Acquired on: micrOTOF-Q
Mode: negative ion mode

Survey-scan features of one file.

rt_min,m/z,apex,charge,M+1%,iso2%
7.49,292.927,2.2e2,-,-,-
7.49,276.947,1.9e2,-,-,-
7.50,235.929,2.8e2,-,-,-
7.50,572.090,2.5e2,-,-,-
7.50,180.973,6.0e2,-,-,-
7.50,461.054,3.5e2,-,-,-
7.51,384.931,3.4e2,-,-,-
7.52,226.965,2.9e2,-,-,-
7.52,294.950,2.5e2,-,-,-
7.54,130.966,3.6e2,-,-,-
7.54,589.095,3.2e2,-,-,-
7.55,461.048,3.1e2,-,-,-
7.55,617.134,5.6e2,1,55,-
7.56,573.109,2.2e2,-,-,-
7.56,206.975,4.2e2,-,-,-
7.57,514.880,3.0e2,-,-,-
7.57,235.924,2.2e2,-,-,-
7.57,276.949,2.9e2,-,-,-
7.59,226.969,3.4e2,-,-,-
7.59,931.187,3.2e2,-,-,-
7.59,464.105,8.2e2,-,-,-
7.59,873.172,4.0e2,1,49,-
7.59,520.918,2.4e2,-,-,-
7.59,438.074,1.7e2,-,-,-
7.60,553.074,3.6e2,-,-,-
7.60,158.980,2.8e2,-,-,-
7.60,310.932,8.6e2,-,-,-
7.60,895.137,1.9e2,-,-,-
7.61,319.112,2.4e2,-,-,-
7.62,378.918,7.4e2,-,-,-
7.62,251.125,5.3e2,-,-,-
7.64,514.893,3.7e2,-,-,-
7.65,579.094,6.3e2,-,-,-
7.65,294.950,1.9e2,-,-,-
7.65,273.172,2.7e2,-,-,-
7.66,843.162,5.2e2,-,-,-
7.66,369.111,3.0e2,-,-,-
7.66,190.930,2.9e2,-,-,-
7.66,833.151,2.2e2,-,-,-
7.66,463.110,2.0e2,-,-,-
7.67,843.173,7.7e2,-,-,-
7.67,310.932,6.9e2,-,-,-
7.68,355.211,2.1e2,-,-,-
7.68,287.223,7.8e2,-,-,-
7.68,206.973,3.5e2,-,-,-
7.68,431.229,3.2e2,-,-,-
7.68,226.965,3.0e2,-,-,-
7.69,601.138,7.8e2,1,38,-
7.69,304.914,4.5e2,-,-,-
7.70,378.913,7.5e2,-,-,-
7.71,461.050,4.2e2,-,-,-
7.71,514.900,2.4e2,-,-,-
7.72,130.967,3.3e2,-,-,-
7.73,862.170,1.8e2,-,-,-
7.73,669.066,8.1e2,-,-,-
7.73,642.069,3.8e2,-,-,-
7.73,582.103,2.4e2,-,-,-
7.74,429.071,8.1e2,1,35,-
7.74,429.578,6.3e2,-,-,-
7.74,648.089,8.2e2,-,-,-
7.75,595.070,2.8e2,-,-,-
7.75,877.642,2.3e2,-,-,-
7.75,867.162,1.7e2,-,-,-
7.75,641.071,8.1e2,-,-,-
7.75,663.051,7.5e2,1,48,-
7.75,731.034,4.1e2,-,-,-
7.75,903.129,2.3e2,-,-,-
7.76,670.078,4.0e2,-,-,-
7.76,882.152,3.9e2,-,-,-
7.76,581.098,7.1e2,-,-,-
7.76,626.099,4.0e2,-,-,-
7.77,670.069,4.6e2,-,-,-
7.77,555.108,3.5e2,-,-,-
7.78,641.063,6.0e2,-,-,-
7.78,783.071,2.2e2,-,-,-
7.78,741.094,2.0e2,-,-,-
7.79,731.042,2.4e2,-,-,-
7.79,642.082,1.9e2,-,-,-
7.79,452.918,2.6e2,-,-,-
7.81,429.570,5.1e2,-,-,-
7.82,440.064,3.5e2,2,79,-
7.83,235.927,3.7e2,-,-,-
7.83,452.927,3.3e2,-,-,-
7.83,571.099,2.7e2,-,-,-
7.83,288.939,3.2e2,-,-,-
7.84,384.936,4.4e2,-,-,-
7.84,227.131,2.5e2,-,-,-
7.84,130.969,3.0e2,-,-,-
7.85,221.120,2.9e2,-,-,-
7.85,625.092,2.7e2,-,-,-
7.85,276.950,2.5e2,-,-,-
7.85,372.903,2.2e2,-,-,-
7.85,446.906,2.2e2,-,-,-
7.86,304.913,5.1e2,-,-,-
7.87,429.080,5.8e2,-,-,-
7.87,256.190,4.3e2,-,-,-
7.87,641.068,1.7e2,-,-,-
7.88,180.974,6.0e2,-,-,-
7.88,843.164,3.4e2,1,72,-
7.89,881.142,5.6e2,-,-,-
7.89,571.085,2.6e2,-,-,-
7.91,384.933,3.9e2,-,-,-
7.91,405.104,3.2e2,-,-,-
7.91,158.980,3.0e2,-,-,-
7.91,876.167,2.2e2,-,-,-
7.92,283.156,4.0e2,-,-,-
7.92,558.112,3.6e2,-,-,-
7.92,405.095,3.5e2,-,-,-
7.92,206.974,3.4e2,-,-,-
7.92,344.937,2.4e2,-,-,-
7.93,239.907,1.8e2,-,-,-
7.94,428.890,1.9e2,-,-,-
7.96,130.966,3.5e2,-,-,-
7.97,301.121,3.3e2,-,-,-
7.97,450.880,2.2e2,-,-,-
7.97,210.954,1.9e2,-,-,-
7.98,556.104,6.5e2,-,-,-
7.98,440.896,2.5e2,-,-,-
7.98,226.965,3.9e2,-,-,-
7.98,114.989,2.4e2,-,-,-
7.99,434.903,1.9e2,-,-,-
7.99,225.026,2.1e2,-,-,-
8.00,240.917,2.0e2,-,-,-
8.01,344.940,3.4e2,-,-,-
8.01,240.064,4.4e2,-,-,-
8.01,241.058,2.8e2,-,-,-
8.02,572.097,2.8e2,-,-,-
8.02,239.909,1.8e2,-,-,-
8.02,859.169,1.8e2,-,-,-
8.03,344.932,2.3e2,-,-,-
8.03,224.027,2.1e2,-,-,-
8.04,571.091,5.4e2,-,-,-
8.04,520.908,3.0e2,-,-,-
8.04,452.928,3.7e2,-,-,-
8.05,446.902,4.6e2,-,-,-
8.05,276.951,2.9e2,-,-,-
8.05,518.867,1.7e2,-,-,-
8.06,602.134,4.7e2,-,-,-
8.06,329.143,3.2e2,-,-,-
8.06,378.918,8.0e2,-,-,-
8.06,240.914,2.1e2,-,-,-
8.06,325.190,2.1e2,-,-,-
8.06,210.951,1.9e2,-,-,-
8.06,372.898,1.8e2,-,-,-
8.07,384.936,5.5e2,-,-,-
8.07,514.898,2.1e2,-,-,-
8.08,360.913,2.1e2,-,-,-
8.08,327.182,2.0e2,-,-,-
8.09,841.151,3.3e2,-,-,-
8.09,288.935,3.0e2,-,-,-
8.09,707.113,1.7e2,-,-,-
8.10,130.970,3.6e2,-,-,-
8.10,842.169,2.2e2,-,-,-
8.11,269.134,5.8e2,-,-,-
8.11,421.074,4.0e2,-,-,-
8.12,446.901,2.7e2,-,-,-
8.12,866.154,7.3e2,-,-,-
8.12,304.915,5.0e2,-,-,-
8.12,288.939,2.6e2,-,-,-
8.12,428.900,2.3e2,-,-,-
8.12,862.648,2.1e2,-,-,-
8.13,384.933,4.4e2,-,-,-
8.13,854.161,3.5e2,-,-,-
8.13,514.890,2.7e2,-,-,-
8.15,865.655,5.0e2,-,-,-
8.15,887.129,3.5e2,-,-,-
8.16,867.155,3.4e2,-,-,-
8.17,846.174,3.8e2,-,-,-
8.19,440.891,2.0e2,-,-,-
8.19,854.656,4.0e2,-,-,-
8.19,876.637,3.5e2,-,-,-
8.19,269.133,3.4e2,-,-,-
8.20,294.956,2.9e2,-,-,-
8.20,512.862,1.8e2,-,-,-
8.21,854.159,4.0e2,-,-,-
8.21,854.672,2.4e2,-,-,-
8.21,520.909,1.9e2,-,-,-
8.21,881.132,1.8e2,-,-,-
8.21,450.887,2.0e2,-,-,-
8.22,190.932,2.1e2,-,-,-
8.22,888.131,3.4e2,-,-,-
8.22,846.175,2.1e2,-,-,-
8.22,867.140,2.1e2,-,-,-
8.22,508.878,1.7e2,-,-,-
8.24,876.648,2.3e2,2,83,-
8.25,209.156,2.9e2,-,-,-
8.25,292.927,1.7e2,-,-,-
8.25,360.912,1.7e2,-,-,-
8.26,446.909,3.7e2,-,-,-
8.27,514.890,2.4e2,-,-,-
8.27,294.953,1.8e2,-,-,-
8.27,421.082,2.6e2,-,-,-
8.29,841.157,3.1e2,1,37,-
8.29,888.155,3.1e2,-,-,-
8.29,130.966,2.8e2,-,-,-
8.29,557.107,1.9e2,-,-,-
8.30,315.181,6.5e2,-,-,-
8.30,446.902,4.2e2,-,-,-
8.30,520.909,2.0e2,-,-,-
8.30,304.911,4.1e2,-,-,-
8.30,240.913,2.1e2,-,-,-
8.30,508.870,1.7e2,-,-,-
8.31,158.977,3.8e2,-,-,-
8.31,845.181,3.5e2,-,-,-
8.31,206.975,3.3e2,-,-,-
8.31,384.937,5.4e2,-,-,-
8.33,450.888,2.4e2,-,-,-
8.33,276.950,2.2e2,-,-,-
8.34,362.942,2.3e2,-,-,-
8.34,210.944,2.0e2,-,-,-
8.34,582.884,1.7e2,-,-,-
8.34,180.974,6.8e2,-,-,-
8.35,130.968,3.5e2,-,-,-
8.35,699.126,2.0e2,-,-,-
8.36,401.118,3.0e2,-,-,-
8.36,444.872,1.9e2,-,-,-
8.37,266.147,3.9e2,-,-,-
8.38,273.067,2.1e2,-,-,-
8.38,327.113,2.1e2,-,-,-
8.38,842.167,1.9e2,2,71,-
8.38,888.170,5.8e2,-,-,-
8.39,887.182,7.8e2,-,-,-
8.39,294.951,1.7e2,-,-,-
8.40,699.140,3.1e2,-,-,-
8.40,255.117,3.1e2,-,-,-
8.40,857.148,7.4e2,1,66,-
8.40,887.166,7.2e2,-,-,-
8.40,889.178,3.6e2,-,-,-
8.41,360.910,2.0e2,-,-,-
8.41,226.967,4.0e2,-,-,-
8.41,145.929,2.2e2,-,-,-
8.42,130.966,3.0e2,-,-,-
8.42,276.946,2.5e2,-,-,-
8.42,699.634,2.0e2,-,-,-
8.43,158.979,3.3e2,-,-,-
8.43,909.164,2.2e2,-,-,-
8.43,447.330,4.8e2,-,-,-
8.43,446.904,4.2e2,-,-,-
8.43,514.896,2.6e2,-,-,-
8.43,564.104,2.1e2,-,-,-
8.43,294.952,1.8e2,-,-,-
8.44,360.915,1.7e2,-,-,-
8.45,450.887,2.0e2,-,-,-
8.46,243.945,2.4e2,-,-,-
8.46,879.147,2.2e2,-,-,-
8.47,384.932,4.8e2,-,-,-
8.47,256.955,2.8e2,-,-,-
8.47,863.143,1.9e2,-,-,-
8.47,190.929,2.0e2,-,-,-
8.48,842.659,3.1e2,-,-,-
8.48,853.658,2.5e2,-,-,-
8.48,542.121,2.0e2,-,-,-
8.48,582.883,1.8e2,-,-,-
8.48,853.138,1.8e2,-,-,-
8.49,858.147,2.6e2,-,-,-
8.49,588.903,1.8e2,-,-,-
8.49,541.113,3.8e2,-,-,-
8.49,130.969,2.6e2,-,-,-
8.49,158.983,2.4e2,-,-,-
8.50,843.174,6.0e2,-,-,-
8.50,514.894,2.9e2,-,-,-
8.51,384.935,5.7e2,-,-,-
8.51,249.965,1.6e2,-,-,-
8.52,180.972,6.5e2,-,-,-
8.52,235.927,2.8e2,-,-,-
8.52,650.879,2.0e2,-,-,-
8.53,292.932,1.7e2,-,-,-
8.53,158.979,3.8e2,-,-,-
8.54,864.639,2.1e2,-,-,-
8.54,275.166,2.0e2,-,-,-
8.55,446.902,4.2e2,-,-,-
8.56,842.161,7.8e2,2,89,-
8.56,571.094,3.5e2,-,-,-
8.56,843.675,3.4e2,-,-,-
8.57,180.974,8.1e2,-,-,-
8.57,304.916,4.2e2,-,-,-
8.57,271.212,1.7e2,-,-,-
8.57,844.166,3.4e2,-,-,-
8.57,288.935,3.0e2,-,-,-
8.57,312.193,2.5e2,-,-,-
8.57,377.161,2.2e2,-,-,-
8.57,520.913,1.9e2,-,-,-
8.59,842.156,6.0e2,-,-,-
8.59,270.208,3.8e2,-,-,-
8.59,843.660,1.8e2,-,-,-
8.59,378.915,7.8e2,-,-,-
8.59,333.170,3.1e2,-,-,-
8.59,226.964,2.6e2,-,-,-
8.60,206.974,4.7e2,-,-,-
8.61,575.312,2.7e2,-,-,-
8.61,529.310,1.9e2,-,-,-
8.62,384.938,7.6e2,-,-,-
8.62,310.928,7.5e2,-,-,-
8.62,294.955,3.1e2,-,-,-
8.62,362.936,2.5e2,-,-,-
8.62,190.932,2.1e2,-,-,-
8.62,601.102,8.4e2,-,-,-
8.63,446.905,5.1e2,-,-,-
8.63,844.174,1.8e2,-,-,-
8.63,440.895,2.0e2,-,-,-
8.64,514.894,2.9e2,-,-,-
8.65,452.918,2.9e2,-,-,-
8.65,344.937,2.0e2,-,-,-
8.65,414.914,2.0e2,-,-,-
8.65,249.965,1.7e2,-,-,-
8.66,508.869,2.0e2,-,-,-
8.66,376.905,2.0e2,-,-,-
8.66,130.966,4.4e2,-,-,-
8.67,114.991,3.1e2,-,-,-
8.67,116.932,1.8e2,-,-,-
8.68,206.970,3.3e2,-,-,-
8.68,288.938,3.0e2,-,-,-
8.69,226.966,4.9e2,-,-,-
8.69,306.931,1.8e2,-,-,-
8.70,372.901,2.5e2,-,-,-
8.70,529.293,2.1e2,-,-,-
8.71,304.911,5.2e2,-,-,-
8.71,575.313,2.8e2,-,-,-
8.71,576.310,2.4e2,-,-,-
8.71,496.884,2.3e2,-,-,-
8.71,529.305,2.0e2,-,-,-
8.71,844.183,1.9e2,-,-,-
8.72,444.881,1.7e2,-,-,-
8.73,384.933,6.8e2,-,-,-
8.73,276.948,1.9e2,-,-,-
8.74,378.920,7.5e2,-,-,-
8.75,452.921,3.8e2,-,-,-
8.75,292.922,2.0e2,-,-,-
8.75,582.887,1.7e2,-,-,-
8.75,446.902,3.5e2,-,-,-
8.75,362.944,3.2e2,-,-,-
8.76,304.917,4.4e2,-,-,-
8.78,206.972,4.4e2,-,-,-
8.78,226.962,3.7e2,-,-,-
8.78,344.932,2.0e2,-,-,-
8.78,208.964,3.6e2,-,-,-
8.78,514.900,2.6e2,-,-,-
8.78,520.913,2.0e2,-,-,-
8.79,371.991,2.8e2,-,-,-
8.79,382.958,2.6e2,-,-,-
8.80,413.018,6.0e2,-,-,-
8.80,304.911,4.2e2,-,-,-
8.80,514.894,2.2e2,-,-,-
8.81,567.127,7.7e2,-,-,-
8.81,397.054,5.8e2,-,-,-
8.81,397.050,7.3e2,-,-,-
8.81,282.022,1.7e2,-,-,-
8.81,315.137,1.7e2,-,-,-
8.82,419.031,5.9e2,-,-,-
8.82,843.163,3.4e2,-,-,-
8.82,288.938,2.2e2,-,-,-
8.84,221.154,5.2e2,-,-,-
8.84,429.148,3.9e2,-,-,-
8.84,843.174,2.4e2,-,-,-
8.84,373.991,1.8e2,-,-,-
8.85,180.974,6.5e2,-,-,-
8.85,288.935,2.6e2,-,-,-
8.86,206.974,3.9e2,-,-,-
8.86,520.921,2.4e2,-,-,-
8.86,362.161,3.6e2,-,-,-
8.86,377.069,3.1e2,-,-,-
8.86,380.964,2.2e2,-,-,-
8.87,256.952,2.6e2,-,-,-
8.88,130.964,3.2e2,-,-,-
8.89,256.956,2.8e2,-,-,-
8.89,210.958,1.6e2,-,-,-
8.89,615.149,1.9e2,-,-,-
8.89,518.874,1.7e2,-,-,-
8.90,251.162,3.0e2,-,-,-
8.90,235.927,2.8e2,-,-,-
8.91,304.913,5.5e2,-,-,-
8.91,582.878,2.0e2,-,-,-
8.92,206.973,3.7e2,-,-,-
8.92,288.939,4.2e2,-,-,-
8.92,226.967,4.1e2,-,-,-
8.92,446.905,3.2e2,-,-,-
8.93,450.885,2.0e2,-,-,-
8.94,180.976,5.3e2,-,-,-
8.94,887.162,7.6e2,1,56,-
8.95,304.914,5.3e2,-,-,-
8.95,378.916,7.4e2,-,-,-
8.95,130.968,3.5e2,-,-,-
8.96,208.959,2.2e2,-,-,-
8.97,693.339,4.1e2,-,-,-
8.97,446.900,3.2e2,-,-,-
8.97,485.313,1.8e2,-,-,-
8.98,210.949,2.2e2,-,-,-
8.99,248.079,4.1e2,-,-,-
8.99,276.952,2.4e2,-,-,-
8.99,360.917,2.3e2,-,-,-
8.99,228.961,1.9e2,-,-,-
9.00,378.920,7.5e2,-,-,-
9.01,269.129,6.2e2,-,-,-
9.01,362.943,2.4e2,-,-,-
9.03,256.958,2.0e2,-,-,-
9.04,239.905,1.6e2,-,-,-
9.04,428.893,1.7e2,-,-,-
9.05,248.079,3.9e2,-,-,-
9.05,384.935,6.6e2,-,-,-
9.05,585.109,4.6e2,-,-,-
